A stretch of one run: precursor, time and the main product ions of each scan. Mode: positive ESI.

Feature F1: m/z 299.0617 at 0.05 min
73.047:9 75.044:3 91.058:24 93.054:6 227.040:10 267.017:6 268.997:37 283.050:16 284.031:4 285.028:100 299.061:7

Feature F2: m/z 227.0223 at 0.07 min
51.644:20 71.572:16 126.294:19 172.630:21 220.252:100

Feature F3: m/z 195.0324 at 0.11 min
114.039:94 131.954:89 167.056:100 195.031:91

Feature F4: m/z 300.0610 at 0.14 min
73.047:13 91.058:13 93.055:9 146.884:8 190.174:8 269.998:33 284.050:14 286.028:100 300.060:11

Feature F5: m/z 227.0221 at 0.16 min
69.071:92 112.126:66 135.015:61 160.916:75 223.991:100 224.014:61

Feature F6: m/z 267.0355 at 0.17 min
61.011:3 73.047:51 91.058:100 93.037:4 132.018:3 143.930:3 158.154:3 225.043:5 227.022:8 229.002:30 247.012:7 252.984:16 265.021:9 267.034:13

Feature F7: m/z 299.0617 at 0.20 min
73.047:12 75.044:2 91.058:26 93.054:8 191.194:2 224.174:3 225.042:3 227.041:8 267.019:6 268.997:39 283.049:16 284.032:2 285.028:100 299.061:7

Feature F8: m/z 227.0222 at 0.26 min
53.054:33 69.070:29 72.046:34 220.225:55 220.251:100

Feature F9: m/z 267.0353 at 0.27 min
64.944:3 73.047:54 75.027:3 91.058:100 211.028:5 212.852:3 225.044:7 227.022:9 229.001:31 247.012:9 251.006:5 252.983:20 265.020:10 267.034:14

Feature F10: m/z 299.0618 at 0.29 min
59.025:8 71.070:9 73.047:20 91.058:25 179.154:8 227.040:14 268.996:35 283.052:17 285.028:100 299.061:81

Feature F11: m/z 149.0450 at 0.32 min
65.039:23 73.048:61 91.058:100 93.037:52 121.029:50 124.910:17 149.045:63

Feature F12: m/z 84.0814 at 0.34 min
50.957:6 53.003:17 55.055:12 55.935:9 56.050:50 57.920:5 63.982:5 84.081:100

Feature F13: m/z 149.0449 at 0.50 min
65.039:16 73.047:40 75.027:36 91.058:100 93.037:55 121.029:39 121.039:10 122.959:7 149.045:63

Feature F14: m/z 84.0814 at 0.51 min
53.003:15 55.055:7 56.050:40 56.059:6 84.081:100

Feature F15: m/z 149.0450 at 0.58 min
73.047:33 75.027:20 91.058:100 93.037:57 121.029:35 121.039:10 149.045:56

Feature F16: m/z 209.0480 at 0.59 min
52.002:68 90.977:96 135.023:99 138.098:66 191.892:76 200.786:100

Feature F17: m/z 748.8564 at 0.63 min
90.977:100 158.964:48 204.957:16 226.951:61 272.944:44 340.930:7 408.919:3

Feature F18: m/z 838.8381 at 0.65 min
90.977:50 158.964:51 226.951:100 294.939:5 362.926:19 430.914:6

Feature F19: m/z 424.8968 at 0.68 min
90.977:100 220.935:48 288.922:11

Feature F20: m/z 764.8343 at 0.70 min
90.977:56 158.964:8 220.935:49 226.951:8 288.922:100 356.909:7 424.894:4

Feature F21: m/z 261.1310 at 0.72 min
90.977:3 107.967:22 148.935:2 149.012:3 157.047:3 158.928:11 162.030:2 163.838:2 176.938:12 184.944:3 194.948:5 202.954:22 204.969:2 214.956:3 220.965:11 232.965:17 250.975:19 261.131:100

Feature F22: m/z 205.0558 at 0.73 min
58.998:1 77.009:2 90.977:4 127.025:1 129.040:16 133.035:2 145.035:5 147.050:42 149.013:2 159.050:2 177.061:49 195.072:8 200.077:1 205.056:100

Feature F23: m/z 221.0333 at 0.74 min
56.966:4 73.047:16 90.977:10 91.058:40 124.991:6 127.007:10 143.002:13 145.017:100 149.012:4 161.013:6 163.028:64 175.027:6 181.038:4 193.038:75 211.049:44 216.054:3 221.034:22

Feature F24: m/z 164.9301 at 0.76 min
62.982:48 151.042:2 164.931:100

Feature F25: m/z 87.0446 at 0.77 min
53.003:6 55.055:3 56.965:48 59.050:12 61.894:2 67.055:3 69.034:2 69.071:77 70.066:3 75.010:5 84.015:8 87.045:100

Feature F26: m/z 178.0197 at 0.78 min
72.938:6 77.009:6 88.022:65 90.948:5 102.016:10 103.024:21 120.027:12 121.035:10 121.994:12 133.035:57 140.004:13 151.045:33 151.977:6 154.919:10 154.942:5 172.930:19 172.953:17 178.020:100

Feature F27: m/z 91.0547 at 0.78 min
65.039:17 72.938:4 73.047:4 75.936:4 79.022:4 88.005:11 89.003:4 91.055:100

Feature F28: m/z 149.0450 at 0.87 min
62.943:12 65.039:14 73.047:46 75.027:33 83.921:12 91.058:100 93.037:50 121.028:67 121.064:14 149.045:58

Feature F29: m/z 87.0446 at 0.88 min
53.003:6 55.055:5 56.965:3 59.050:8 67.055:2 69.071:100 70.066:5 87.045:83

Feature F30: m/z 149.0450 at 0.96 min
65.039:16 73.047:41 75.027:22 91.058:100 93.037:29 114.073:9 121.029:42 149.045:45

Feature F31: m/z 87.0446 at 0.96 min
53.003:6 55.055:3 56.965:4 59.050:10 67.055:3 69.034:2 69.071:100 70.066:6 87.045:75

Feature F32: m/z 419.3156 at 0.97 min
57.071:50 71.086:100 85.102:52 138.966:4 149.024:86 342.753:4

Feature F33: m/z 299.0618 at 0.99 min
107.967:5 141.952:5 268.998:15 283.030:17 285.029:26 299.061:100

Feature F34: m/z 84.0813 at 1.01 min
53.003:11 55.055:13 56.050:34 61.048:5 82.067:6 84.081:100

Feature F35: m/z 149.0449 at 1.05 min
65.039:16 73.047:42 75.027:30 80.945:8 91.058:100 93.038:48 110.910:8 121.028:38 126.048:8 135.108:10 149.045:52

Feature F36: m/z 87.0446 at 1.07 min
53.003:8 55.055:5 56.965:7 59.050:9 67.055:3 69.071:100 70.066:8 87.045:65

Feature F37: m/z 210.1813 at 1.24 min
57.071:10 74.097:100 116.966:3 133.966:4 135.023:4 136.027:3 144.998:3 151.977:11 162.040:2 163.977:3 164.984:3 168.996:2

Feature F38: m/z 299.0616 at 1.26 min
91.058:11 183.174:5 268.997:10 283.028:24 285.028:39 299.062:100

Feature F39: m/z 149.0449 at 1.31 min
52.947:7 65.039:11 73.047:37 75.027:25 91.058:100 93.037:41 112.919:6 121.029:37 121.038:5 121.065:8 149.045:45

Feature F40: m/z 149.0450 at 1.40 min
65.039:13 73.048:35 75.027:20 91.058:100 93.037:38 109.066:9 121.029:31 149.044:36

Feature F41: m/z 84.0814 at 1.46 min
52.081:6 53.003:13 53.998:10 55.055:12 56.050:34 57.053:6 70.076:6 74.893:5 84.081:100

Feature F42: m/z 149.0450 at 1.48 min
65.039:13 73.047:32 75.027:27 91.058:100 93.037:45 99.111:6 121.029:31 121.038:6 149.045:35

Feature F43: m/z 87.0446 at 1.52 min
53.003:7 55.055:8 56.966:22 59.050:14 67.055:3 69.071:100 70.066:13 84.015:4 87.045:74

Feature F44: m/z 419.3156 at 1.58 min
57.071:49 71.086:100 85.102:47 149.024:82 194.074:4 207.199:4 219.748:8 303.334:4 332.770:5

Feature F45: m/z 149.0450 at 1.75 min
65.039:9 73.047:37 75.027:21 91.058:100 93.037:37 114.950:7 121.029:31 121.038:6 149.045:34

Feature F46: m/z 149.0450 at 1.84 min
59.951:8 65.039:14 73.047:45 75.027:28 91.058:100 93.037:44 120.098:8 121.029:31 141.117:8 149.044:51

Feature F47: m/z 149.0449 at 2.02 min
65.039:15 73.047:35 75.027:31 79.002:8 91.058:100 93.037:33 121.029:37 149.045:44

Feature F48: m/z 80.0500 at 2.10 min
53.003:53 53.998:6 56.977:6 64.938:6 76.933:6 80.050:100

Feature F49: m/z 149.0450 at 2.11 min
65.039:11 73.048:40 75.027:22 78.082:7 91.058:100 93.037:43 121.029:32 133.014:9 149.045:48

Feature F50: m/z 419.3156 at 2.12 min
57.071:59 71.086:100 85.102:45 124.016:4 149.023:96 224.009:4 382.387:3

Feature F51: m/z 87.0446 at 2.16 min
53.003:6 55.055:8 56.965:17 57.034:2 59.050:14 67.055:3 69.034:2 69.071:100 70.066:8 84.015:3 87.045:67

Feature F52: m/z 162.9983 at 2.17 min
78.998:5 80.946:30 97.008:38 98.956:5 106.993:3 116.966:61 121.065:4 123.023:5 125.003:5 133.008:13 135.023:10 135.081:3 137.039:11 139.982:100 145.008:27 151.018:48

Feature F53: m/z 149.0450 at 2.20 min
65.039:13 73.047:45 75.027:21 91.058:100 93.038:40 121.029:27 149.045:45

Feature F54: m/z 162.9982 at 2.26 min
78.998:5 80.946:27 80.950:4 97.008:33 98.956:5 105.033:3 116.966:49 121.065:5 123.023:4 123.081:3 125.003:8 133.008:12 135.023:10 135.080:4 137.039:8 139.982:100 145.008:21 151.018:43

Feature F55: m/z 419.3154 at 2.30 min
57.071:50 71.086:100 85.102:45 149.023:83

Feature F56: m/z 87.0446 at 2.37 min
53.003:8 55.055:8 56.965:19 59.050:14 67.055:5 69.071:100 70.066:7 84.015:3 87.045:68

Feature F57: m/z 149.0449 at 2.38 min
65.039:13 73.047:41 75.027:21 91.058:100 93.038:45 111.044:12 121.028:37 121.040:13 149.044:40

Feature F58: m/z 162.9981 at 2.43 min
57.070:4 78.998:5 80.946:26 97.008:30 98.956:7 105.034:4 111.023:4 116.967:51 121.065:5 123.023:6 125.003:6 133.007:12 135.023:12 135.080:3 137.039:13 139.982:100 145.008:20 151.018:45

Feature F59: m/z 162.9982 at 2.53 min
57.071:3 73.950:3 78.998:4 80.946:28 97.008:32 98.956:6 105.033:4 116.966:55 121.065:6 123.023:5 125.002:7 133.007:11 135.023:11 135.081:3 137.039:9 139.982:100 145.007:22 151.018:42

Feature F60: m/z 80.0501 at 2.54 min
50.711:5 53.003:70 53.998:10 80.050:100

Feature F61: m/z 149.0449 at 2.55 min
65.039:17 73.047:44 75.027:31 91.058:100 93.037:49 111.045:11 121.029:43 121.039:15 133.015:8 149.045:52

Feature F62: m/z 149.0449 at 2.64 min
65.039:20 73.047:33 75.027:22 82.920:7 91.058:100 93.037:38 98.042:7 104.889:7 121.029:34 121.039:10 149.045:43

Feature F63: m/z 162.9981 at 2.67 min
78.998:6 80.946:30 82.964:3 97.008:33 98.956:9 105.070:4 116.966:54 121.064:6 123.024:7 125.002:9 133.007:10 135.023:9 135.081:4 137.038:9 139.982:100 145.007:21 151.018:45

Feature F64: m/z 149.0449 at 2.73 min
65.039:12 73.047:42 75.027:30 91.058:100 93.037:52 104.947:9 121.029:31 124.931:8 142.165:9 149.044:60

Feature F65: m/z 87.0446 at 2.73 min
53.003:7 55.055:7 56.965:25 59.050:14 67.055:3 69.034:2 69.071:100 70.066:5 84.016:3 87.045:68

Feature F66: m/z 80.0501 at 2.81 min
50.153:5 53.003:57 53.998:12 67.501:5 80.050:100

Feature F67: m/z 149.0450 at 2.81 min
73.047:28 75.027:27 91.058:100 93.037:50 109.013:11 115.969:7 121.029:40 121.038:12 149.044:59

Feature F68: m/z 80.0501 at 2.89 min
51.229:6 53.003:54 53.998:13 54.255:5 80.050:100

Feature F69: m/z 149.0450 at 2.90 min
65.039:23 73.048:42 75.027:24 91.058:100 93.037:56 121.029:36 121.039:18 149.045:62

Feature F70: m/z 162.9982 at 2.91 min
53.029:2 78.998:5 80.946:24 97.008:33 98.956:7 116.966:55 121.065:4 123.023:6 123.081:4 124.977:4 125.003:7 133.007:10 135.023:7 135.081:4 137.038:6 139.982:100 145.008:19 151.018:38

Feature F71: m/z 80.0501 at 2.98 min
53.003:66 53.998:14 59.317:5 71.624:5 74.209:6 80.050:100

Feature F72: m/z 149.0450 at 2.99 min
65.039:19 73.047:49 75.027:30 91.058:100 93.037:47 98.974:8 121.029:46 121.038:12 149.045:46

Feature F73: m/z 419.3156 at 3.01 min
57.071:52 71.086:100 85.102:53 149.023:90 391.170:4

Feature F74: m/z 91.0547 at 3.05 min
57.936:13 65.039:23 72.938:15 73.047:8 80.065:4 88.005:24 89.002:20 91.054:100

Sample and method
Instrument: Q Exactive HF
Study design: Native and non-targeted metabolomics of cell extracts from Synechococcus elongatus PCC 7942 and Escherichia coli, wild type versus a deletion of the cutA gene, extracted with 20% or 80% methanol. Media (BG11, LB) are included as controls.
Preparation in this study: Cells extracted with 20% or 80% methanol; LC-MS/MS on a Q Exactive HF.
Extract: 20% methanol
Run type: medium control
Medium: BG11
Dataset: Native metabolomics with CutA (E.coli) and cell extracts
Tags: Native metabolomics, CutA
